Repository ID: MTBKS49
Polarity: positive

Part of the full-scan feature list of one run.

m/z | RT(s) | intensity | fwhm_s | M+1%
728.460 | 947 | 4.2e1 | 6 | -
578.281 | 948 | 7.8e1 | 5 | -
795.523 | 948 | 5.8e1 | 5 | -
184.986 | 948 | 3.6e1 | 16 | -
811.502 | 948 | 1.3e2 | 8 | -
577.282 | 948 | 1.1e2 | 6 | -
806.518 | 948 | 9.9e1 | 12 | -
793.463 | 948 | 5.4e1 | 6 | -
779.416 | 948 | 5.3e1 | 5 | -
647.387 | 948 | 4.5e1 | 8 | -
395.226 | 948 | 4.4e1 | 4 | -
986.591 | 948 | 4.3e1 | 4 | -
723.396 | 949 | 1.3e2 | 4 | 48
718.435 | 949 | 1.0e2 | 6 | -
745.457 | 949 | 9.1e1 | 6 | -
547.397 | 949 | 9.1e1 | 5 | -
542.391 | 949 | 7.9e1 | 5 | -
746.465 | 949 | 7.1e1 | 6 | -
834.532 | 949 | 5.7e1 | 5 | -
721.435 | 949 | 5.2e1 | 4 | -
507.389 | 949 | 4.5e1 | 3 | -
756.506 | 949 | 4.4e1 | 4 | -
463.299 | 949 | 4.3e1 | 5 | -
557.391 | 949 | 4.1e1 | 2 | -
545.385 | 949 | 3.9e1 | 3 | 44
875.520 | 949 | 3.6e1 | 5 | -
797.433 | 949 | 1.3e2 | 6 | -
850.565 | 949 | 1.2e2 | 6 | -
868.571 | 949 | 1.1e2 | 5 | 62
335.256 | 949 | 1.0e2 | 6 | 34
837.470 | 949 | 9.2e1 | 5 | -
891.592 | 949 | 7.9e1 | 5 | 61
489.356 | 949 | 5.9e1 | 6 | -
985.568 | 949 | 5.8e1 | 6 | -
543.382 | 949 | 5.8e1 | 7 | -
894.591 | 949 | 5.7e1 | 6 | 60
391.283 | 949 | 4.6e1 | 8 | -
827.978 | 949 | 4.1e1 | 4 | 67
739.379 | 949 | 3.8e1 | 4 | -
907.593 | 950 | 1.4e2 | 5 | 56
915.422 | 950 | 1.2e2 | 6 | 54
335.259 | 950 | 1.1e2 | 6 | -
913.432 | 950 | 1.0e2 | 5 | 55
819.451 | 950 | 1.0e2 | 4 | -
559.395 | 950 | 7.8e1 | 6 | 54
886.557 | 950 | 7.4e1 | 3 | -
569.417 | 950 | 6.9e1 | 7 | -
727.450 | 950 | 6.3e1 | 7 | -
503.342 | 950 | 6.1e1 | 6 | -
571.406 | 950 | 5.8e1 | 6 | -
655.423 | 950 | 5.7e1 | 5 | 47
877.556 | 950 | 5.7e1 | 4 | -
423.209 | 950 | 5.6e1 | 5 | -
733.407 | 950 | 5.3e1 | 5 | -
818.478 | 950 | 5.0e1 | 4 | -
614.482 | 950 | 4.5e1 | 3 | -
532.385 | 950 | 4.4e1 | 8 | -
766.498 | 950 | 4.2e1 | 3 | -
744.440 | 950 | 1.4e2 | 6 | -
674.433 | 950 | 1.3e2 | 6 | -
792.477 | 950 | 9.5e1 | 7 | -
615.401 | 950 | 8.3e1 | 4 | -
848.512 | 950 | 8.0e1 | 7 | -
616.410 | 950 | 7.7e1 | 5 | -
515.367 | 950 | 6.6e1 | 6 | -
725.406 | 950 | 6.2e1 | 11 | -
760.432 | 950 | 6.2e1 | 5 | -
807.529 | 950 | 6.0e1 | 6 | -
738.473 | 950 | 5.4e1 | 6 | -
349.234 | 950 | 5.3e1 | 6 | -
970.579 | 950 | 5.0e1 | 6 | -
870.555 | 950 | 4.9e1 | 3 | -
726.428 | 950 | 4.9e1 | 4 | -
863.532 | 950 | 4.7e1 | 5 | -
735.477 | 950 | 4.4e1 | 4 | -
269.172 | 950 | 3.7e1 | 5 | -
424.217 | 950 | 3.5e1 | 4 | -
138.979 | 950 | 3.5e1 | 11 | -
569.423 | 951 | 7.1e1 | 5 | -
851.568 | 951 | 6.8e1 | 6 | -
282.280 | 951 | 4.8e1 | 3 | -
842.558 | 951 | 4.7e1 | 3 | -
229.141 | 951 | 4.2e1 | 5 | -
363.248 | 951 | 3.9e1 | 5 | -
618.425 | 952 | 7.7e1 | 6 | -
550.631 | 952 | 5.3e1 | 4 | -
967.564 | 952 | 3.8e1 | 8 | -
823.537 | 952 | 1.3e2 | 5 | -
625.450 | 952 | 1.1e2 | 5 | -
640.278 | 952 | 8.8e1 | 7 | 36
311.235 | 952 | 6.2e1 | 6 | -
643.466 | 953 | 6.6e1 | 4 | -
603.459 | 953 | 4.3e1 | 5 | -
804.493 | 953 | 1.1e2 | 5 | -
801.458 | 953 | 1.1e2 | 7 | 56
182.962 | 954 | 3.7e1 | 8 | -
115.964 | 954 | 3.5e1 | 5 | -
717.401 | 954 | 5.4e1 | 10 | -
585.438 | 955 | 1.2e2 | 6 | 31
707.393 | 955 | 6.1e1 | 6 | -
836.583 | 955 | 6.1e1 | 4 | -
686.236 | 955 | 5.0e1 | 3 | -
747.441 | 955 | 8.1e1 | 7 | 53
797.535 | 955 | 7.6e1 | 7 | -
531.387 | 955 | 6.8e1 | 5 | -
635.252 | 955 | 4.1e1 | 3 | -
729.466 | 955 | 4.1e1 | 4 | -
738.499 | 955 | 3.7e1 | 5 | -
603.446 | 955 | 3.7e1 | 8 | -
653.267 | 956 | 1.0e2 | 6 | -
567.405 | 956 | 6.8e1 | 3 | -
741.405 | 956 | 6.5e1 | 7 | -
505.350 | 956 | 5.4e1 | 4 | -
593.454 | 956 | 5.2e1 | 5 | -
897.427 | 956 | 4.7e1 | 5 | -
811.516 | 956 | 4.6e1 | 3 | -
733.402 | 956 | 4.4e1 | 5 | -
527.375 | 956 | 4.2e1 | 11 | -
282.278 | 956 | 4.0e1 | 5 | -
660.289 | 956 | 5.5e1 | 3 | -
783.516 | 956 | 4.1e1 | 6 | -
656.278 | 956 | 3.5e1 | 6 | -
753.273 | 957 | 7.2e1 | 4 | -
149.024 | 957 | 7.1e1 | 21 | -
352.319 | 957 | 6.9e1 | 8 | -
899.436 | 957 | 5.0e1 | 5 | -
737.496 | 957 | 5.0e1 | 7 | -
435.286 | 957 | 1.4e2 | 5 | 43
384.265 | 957 | 6.7e1 | 5 | -
632.408 | 957 | 6.5e1 | 5 | -
691.407 | 957 | 4.3e1 | 4 | -
341.212 | 957 | 4.2e1 | 7 | -
481.353 | 957 | 3.7e1 | 3 | -
333.207 | 957 | 3.6e1 | 4 | -
407.258 | 957 | 3.5e1 | 6 | -
267.160 | 958 | 3.9e1 | 6 | -
434.272 | 958 | 3.5e1 | 6 | -
316.201 | 958 | 1.2e2 | 7 | -
649.409 | 958 | 1.2e2 | 6 | -
381.244 | 958 | 1.1e2 | 6 | -
451.281 | 958 | 8.8e1 | 6 | -
665.400 | 958 | 8.7e1 | 9 | 50
315.195 | 958 | 6.5e1 | 6 | -
291.190 | 958 | 6.1e1 | 6 | -
626.303 | 958 | 4.7e1 | 6 | -
648.419 | 958 | 3.8e1 | 7 | -
616.413 | 959 | 1.2e2 | 6 | -
343.224 | 959 | 6.2e1 | 7 | -
382.249 | 959 | 5.8e1 | 4 | -
112.017 | 959 | 4.3e1 | 9 | -
794.542 | 959 | 4.1e1 | 5 | -
342.217 | 959 | 3.8e1 | 4 | -
399.250 | 959 | 6.3e1 | 7 | -
645.272 | 959 | 6.2e1 | 5 | -
318.214 | 959 | 5.7e1 | 6 | -
467.280 | 959 | 4.1e1 | 5 | -
197.116 | 959 | 3.4e1 | 5 | -
661.432 | 960 | 4.7e1 | 6 | -
685.216 | 960 | 4.4e1 | 3 | -
437.318 | 960 | 4.1e1 | 7 | -
585.443 | 961 | 6.9e1 | 5 | -
642.529 | 961 | 4.5e1 | 33 | -
102.075 | 961 | 4.1e1 | 18 | -
593.277 | 961 | 4.8e1 | 5 | 48
780.483 | 963 | 7.5e1 | 3 | -
889.577 | 963 | 6.6e1 | 3 | 65
834.560 | 963 | 5.5e1 | 6 | 79
188.962 | 963 | 4.2e1 | 20 | -
897.407 | 963 | 3.4e1 | 5 | -
583.413 | 963 | 9.9e1 | 6 | -
745.427 | 963 | 9.7e1 | 5 | -
705.393 | 963 | 7.8e1 | 6 | -
739.388 | 963 | 7.1e1 | 4 | -
834.580 | 963 | 6.1e1 | 3 | -
543.368 | 963 | 5.8e1 | 5 | -
895.420 | 963 | 5.0e1 | 4 | -
426.397 | 963 | 4.4e1 | 5 | -
188.958 | 964 | 3.3e1 | 17 | -
602.433 | 964 | 6.7e1 | 9 | -
665.411 | 964 | 4.6e1 | 8 | -
182.962 | 965 | 4.0e1 | 6 | -
800.548 | 965 | 9.9e1 | 4 | 64
805.514 | 965 | 9.6e1 | 5 | -
146.981 | 965 | 5.5e1 | 43 | -
603.912 | 965 | 3.6e1 | 3 | -
765.465 | 966 | 3.7e1 | 8 | -
581.410 | 966 | 4.8e1 | 14 | -
803.484 | 966 | 4.5e1 | 7 | -
103.958 | 967 | 7.7e1 | 61 | -
999.292 | 967 | 3.4e1 | 5 | -
581.896 | 968 | 4.5e1 | 7 | 27
190.961 | 968 | 3.7e1 | 19 | -
435.285 | 968 | 5.2e1 | 4 | -
559.889 | 968 | 4.3e1 | 3 | -
838.567 | 969 | 1.3e2 | 5 | 55
721.450 | 969 | 7.1e1 | 5 | -
618.418 | 969 | 5.0e1 | 6 | -
637.261 | 969 | 5.4e1 | 6 | -
336.325 | 970 | 1.0e2 | 6 | -
653.295 | 970 | 4.5e1 | 4 | -
519.405 | 970 | 4.4e1 | 5 | -
998.293 | 970 | 4.6e1 | 10 | -
557.401 | 970 | 4.2e1 | 10 | -
567.416 | 971 | 6.7e1 | 5 | -
587.462 | 971 | 4.7e1 | 4 | -
106.908 | 971 | 8.4e1 | 61 | -
382.245 | 971 | 4.2e1 | 5 | -
587.454 | 971 | 4.2e1 | 4 | -
105.956 | 971 | 3.6e1 | 24 | -
584.418 | 972 | 9.5e1 | 4 | -
102.129 | 972 | 9.3e1 | 65 | -
585.433 | 972 | 7.6e1 | 6 | 47
102.076 | 972 | 5.9e1 | 9 | -
602.426 | 972 | 5.5e1 | 6 | -
349.246 | 972 | 3.8e1 | 5 | -
616.418 | 972 | 3.8e1 | 4 | -
565.397 | 972 | 3.8e1 | 3 | -
583.419 | 972 | 1.2e2 | 8 | -
144.983 | 972 | 1.0e2 | 43 | -
391.279 | 972 | 5.4e1 | 17 | -
282.275 | 972 | 3.4e1 | 5 | -
826.569 | 973 | 5.1e1 | 4 | -
190.958 | 973 | 3.5e1 | 5 | -
831.517 | 973 | 3.5e1 | 4 | -
108.907 | 973 | 8.2e1 | 68 | -
535.390 | 974 | 3.5e1 | 3 | -
513.379 | 974 | 4.0e1 | 4 | -
170.098 | 974 | 3.6e1 | 7 | -
177.057 | 975 | 3.8e1 | 3 | -
493.843 | 975 | 3.6e1 | 3 | 53
964.723 | 975 | 5.5e1 | 3 | -
677.256 | 975 | 3.3e1 | 5 | -
705.279 | 976 | 1.1e2 | 6 | 38
645.258 | 976 | 1.0e2 | 9 | -
654.278 | 976 | 8.2e1 | 12 | -
690.291 | 976 | 1.1e2 | 9 | -
646.272 | 976 | 5.3e1 | 4 | -
713.190 | 976 | 4.6e1 | 5 | -
684.278 | 976 | 4.4e1 | 4 | -
677.270 | 976 | 3.9e1 | 8 | -
273.126 | 976 | 3.8e1 | 5 | -
969.666 | 976 | 3.6e1 | 7 | -
710.288 | 976 | 3.5e1 | 4 | -
721.278 | 976 | 3.4e1 | 8 | -
1231.582 | 977 | 5.2e1 | 8 | -
702.296 | 977 | 5.0e1 | 7 | -
1251.551 | 977 | 4.2e1 | 6 | -
699.299 | 977 | 3.5e1 | 3 | -
642.303 | 977 | 1.0e2 | 7 | -
1279.572 | 977 | 6.7e1 | 7 | 76
675.306 | 977 | 5.4e1 | 4 | -
668.288 | 977 | 5.4e1 | 4 | -
1227.556 | 977 | 5.0e1 | 4 | -
659.291 | 977 | 4.5e1 | 11 | -
925.644 | 977 | 4.0e1 | 7 | -
1252.534 | 977 | 3.7e1 | 7 | -
729.292 | 977 | 3.7e1 | 4 | 67
1248.583 | 977 | 3.4e1 | 6 | -
1262.574 | 978 | 6.3e1 | 6 | -
675.294 | 978 | 6.1e1 | 9 | -
1819.870 | 978 | 4.7e1 | 6 | 109
751.170 | 978 | 5.3e1 | 7 | -
691.284 | 978 | 3.5e1 | 4 | -
575.270 | 978 | 3.4e1 | 5 | -
728.295 | 979 | 5.7e1 | 8 | -
665.318 | 979 | 4.8e1 | 6 | -
1319.498 | 979 | 4.2e1 | 3 | -
698.320 | 979 | 3.9e1 | 3 | -
711.267 | 979 | 3.8e1 | 5 | -
667.279 | 979 | 7.3e1 | 6 | -
680.311 | 979 | 6.7e1 | 8 | 53
646.280 | 979 | 6.0e1 | 8 | -
664.317 | 979 | 5.9e1 | 6 | -
715.194 | 979 | 3.9e1 | 12 | -
694.294 | 980 | 1.3e2 | 10 | 60
712.302 | 980 | 1.0e2 | 6 | 60
1257.570 | 980 | 6.4e1 | 5 | 73
662.298 | 980 | 5.4e1 | 4 | 65
1247.578 | 980 | 5.2e1 | 8 | -
648.320 | 980 | 3.5e1 | 8 | -
881.621 | 980 | 3.4e1 | 7 | 41
1245.567 | 980 | 8.7e1 | 6 | -
687.281 | 980 | 8.1e1 | 9 | 56
683.283 | 980 | 6.4e1 | 6 | -
1229.567 | 981 | 1.4e2 | 8 | 79
701.288 | 981 | 1.1e2 | 9 | 40
705.286 | 981 | 1.0e2 | 3 | 44
678.294 | 981 | 6.2e1 | 9 | 58
637.271 | 981 | 1.3e2 | 13 | -
595.251 | 981 | 9.3e1 | 9 | -
685.286 | 981 | 8.0e1 | 8 | -
581.240 | 981 | 5.0e1 | 9 | -
707.295 | 981 | 4.8e1 | 9 | -
684.283 | 981 | 4.6e1 | 7 | -
111.018 | 982 | 5.0e1 | 12 | -
691.288 | 982 | 4.5e1 | 3 | -
557.423 | 982 | 4.2e1 | 3 | -
257.129 | 982 | 3.8e1 | 5 | -
837.592 | 982 | 3.2e1 | 6 | -
876.668 | 982 | 6.1e1 | 4 | -
1211.558 | 982 | 5.3e1 | 4 | -
686.276 | 982 | 3.3e1 | 4 | -
307.227 | 983 | 9.8e1 | 6 | -
729.493 | 983 | 4.3e1 | 4 | -
1015.462 | 983 | 4.3e1 | 6 | -
934.552 | 983 | 3.6e1 | 5 | -
788.603 | 984 | 1.2e2 | 4 | -
947.516 | 984 | 1.0e2 | 6 | 59
103.958 | 984 | 9.3e1 | 36 | -
832.634 | 984 | 8.7e1 | 4 | 60
541.391 | 984 | 8.5e1 | 4 | 36
146.982 | 984 | 6.6e1 | 37 | -
860.497 | 984 | 6.5e1 | 7 | -
608.542 | 984 | 5.7e1 | 2 | -
604.266 | 984 | 5.4e1 | 5 | -
1017.464 | 984 | 4.6e1 | 4 | 51
865.466 | 984 | 3.5e1 | 4 | -
952.597 | 984 | 3.5e1 | 6 | -
611.307 | 984 | 6.4e1 | 4 | -
905.488 | 984 | 5.3e1 | 7 | -
100.508 | 984 | 3.5e1 | 12 | -
607.534 | 985 | 7.2e1 | 7 | -
826.566 | 985 | 4.8e1 | 3 | -
820.470 | 985 | 3.8e1 | 8 | -
793.563 | 985 | 3.6e1 | 6 | 69
671.271 | 985 | 1.0e2 | 6 | -
900.522 | 985 | 6.2e1 | 6 | -
744.584 | 986 | 1.3e2 | 6 | 47
144.983 | 986 | 1.2e2 | 37 | 10
964.624 | 986 | 6.7e1 | 5 | 59
102.076 | 986 | 5.2e1 | 6 | -
969.580 | 986 | 4.3e1 | 5 | -
825.423 | 986 | 3.8e1 | 6 | -
589.483 | 986 | 3.6e1 | 5 | -
749.534 | 987 | 7.4e1 | 6 | 40
177.058 | 987 | 3.4e1 | 7 | -
700.557 | 988 | 1.2e2 | 6 | 41
588.466 | 988 | 4.2e1 | 6 | -
674.280 | 988 | 3.6e1 | 4 | -
177.054 | 988 | 3.6e1 | 25 | -
624.286 | 988 | 6.4e1 | 4 | -
705.512 | 988 | 4.4e1 | 3 | -
102.080 | 989 | 6.1e1 | 2 | -
190.961 | 989 | 4.1e1 | 8 | -
652.290 | 989 | 3.9e1 | 5 | -
701.566 | 989 | 4.4e1 | 4 | -
656.532 | 990 | 1.2e2 | 6 | 41
606.981 | 990 | 4.1e1 | 5 | -
589.487 | 990 | 3.7e1 | 3 | -
613.497 | 991 | 1.0e2 | 6 | -
614.491 | 991 | 4.3e1 | 4 | -
612.505 | 992 | 1.0e2 | 5 | -
617.463 | 992 | 3.9e1 | 6 | -
787.499 | 992 | 3.4e1 | 4 | -
170.097 | 993 | 3.5e1 | 35 | -
583.433 | 993 | 9.1e1 | 4 | -
568.479 | 993 | 8.0e1 | 4 | 42
188.962 | 993 | 4.1e1 | 10 | -
762.521 | 994 | 8.2e1 | 6 | -
105.956 | 994 | 4.2e1 | 7 | -
437.149 | 994 | 1.2e2 | 8 | -
762.505 | 994 | 7.3e1 | 6 | -
584.445 | 994 | 3.9e1 | 4 | -
102.075 | 995 | 6.7e1 | 18 | -
435.149 | 996 | 1.2e2 | 8 | 27
637.293 | 996 | 8.9e1 | 5 | -
524.453 | 996 | 6.3e1 | 5 | -
611.470 | 996 | 5.0e1 | 5 | -
171.148 | 996 | 3.3e1 | 12 | -
480.423 | 997 | 3.8e1 | 3 | -
750.515 | 999 | 1.4e2 | 4 | 61
261.148 | 999 | 4.2e1 | 4 | -
571.437 | 1000 | 1.0e2 | 4 | -
378.215 | 1000 | 3.6e1 | 6 | -
167.033 | 1000 | 8.6e1 | 4 | -
622.277 | 1000 | 4.6e1 | 17 | -
280.165 | 1000 | 3.9e1 | 6 | -
639.281 | 1002 | 6.1e1 | 12 | -
802.563 | 1002 | 4.5e1 | 3 | -
147.066 | 1002 | 4.0e1 | 4 | -
259.189 | 1002 | 1.0e2 | 5 | -
129.055 | 1002 | 8.1e1 | 4 | -
621.271 | 1002 | 6.9e1 | 17 | -
111.045 | 1003 | 4.3e1 | 5 | -
610.298 | 1003 | 3.6e1 | 6 | -
105.956 | 1004 | 3.8e1 | 13 | -
106.908 | 1005 | 8.8e1 | 36 | -
190.959 | 1005 | 3.5e1 | 4 | -
585.457 | 1005 | 3.5e1 | 5 | -
108.907 | 1005 | 8.3e1 | 35 | -
142.099 | 1007 | 4.1e1 | 12 | -
102.076 | 1011 | 6.6e1 | 13 | -
642.529 | 1012 | 4.5e1 | 7 | -
188.960 | 1012 | 4.0e1 | 19 | -
559.437 | 1013 | 1.1e2 | 4 | 44
759.448 | 1013 | 3.3e1 | 4 | -
142.097 | 1013 | 4.2e1 | 16 | -
589.485 | 1014 | 7.3e1 | 6 | -
655.267 | 1014 | 3.3e1 | 4 | -
720.416 | 1016 | 6.5e1 | 3 | -
